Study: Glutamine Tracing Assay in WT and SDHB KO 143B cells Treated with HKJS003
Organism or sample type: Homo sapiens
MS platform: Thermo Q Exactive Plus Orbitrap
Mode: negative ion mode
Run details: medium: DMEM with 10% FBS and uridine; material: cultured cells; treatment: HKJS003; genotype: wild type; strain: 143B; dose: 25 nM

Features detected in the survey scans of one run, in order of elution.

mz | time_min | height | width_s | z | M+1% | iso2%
142.050 | 12.46 | 8.4e4 | 143 | - | - | -
151.039 | 12.46 | 7.4e4 | 20 | - | - | -
192.023 | 12.46 | 6.3e4 | 7 | - | - | -
170.996 | 12.46 | 6.2e4 | 16 | - | - | -
136.990 | 12.46 | 6.0e4 | 10 | - | - | -
313.932 | 12.46 | 5.7e4 | 64 | - | - | -
168.041 | 12.49 | 1.0e5 | 35 | - | - | -
160.070 | 12.49 | 9.9e4 | 4 | - | - | -
164.065 | 12.49 | 9.4e4 | 7 | - | - | -
197.058 | 12.49 | 9.3e4 | 23 | - | - | -
234.100 | 12.49 | 9.3e4 | 4 | - | - | -
135.038 | 12.49 | 9.3e4 | 36 | - | - | -
326.076 | 12.49 | 8.6e4 | 10 | - | - | -
171.030 | 12.49 | 8.6e4 | 7 | - | - | -
109.003 | 12.49 | 8.3e4 | 7 | - | - | -
221.068 | 12.49 | 8.2e4 | 4 | - | - | -
193.026 | 12.49 | 8.1e4 | 23 | - | - | -
96.044 | 12.49 | 8.1e4 | 110 | - | - | -
181.051 | 12.49 | 8.1e4 | 10 | - | - | -
217.084 | 12.49 | 8.0e4 | 20 | - | - | -
176.065 | 12.49 | 7.8e4 | 22 | - | - | -
106.043 | 12.49 | 7.5e4 | 13 | - | - | -
168.077 | 12.49 | 7.3e4 | 12 | - | - | -
187.081 | 12.49 | 7.2e4 | 13 | - | - | -
226.085 | 12.49 | 6.8e4 | 4 | - | - | -
121.003 | 12.49 | 6.7e4 | 6 | - | - | -
137.071 | 12.49 | 6.7e4 | 36 | - | - | -
219.007 | 12.49 | 6.2e4 | 7 | - | - | -
224.058 | 12.49 | 6.1e4 | 4 | - | - | -
99.008 | 12.49 | 6.1e4 | 16 | - | - | -
115.920 | 12.49 | 5.9e4 | 26 | - | - | -
235.084 | 12.49 | 5.8e4 | 9 | - | - | -
192.089 | 12.49 | 5.7e4 | 7 | - | - | -
140.034 | 12.49 | 5.6e4 | 27 | - | - | -
140.071 | 12.49 | 5.4e4 | 23 | - | - | -
143.045 | 12.49 | 5.3e4 | 14 | - | - | -
342.045 | 12.51 | 2.8e5 | 13 | 1 | 11 | -
240.051 | 12.51 | 2.0e5 | 10 | - | - | -
216.052 | 12.51 | 8.5e4 | 20 | - | - | -
364.027 | 12.51 | 8.4e4 | 12 | 1 | 10 | -
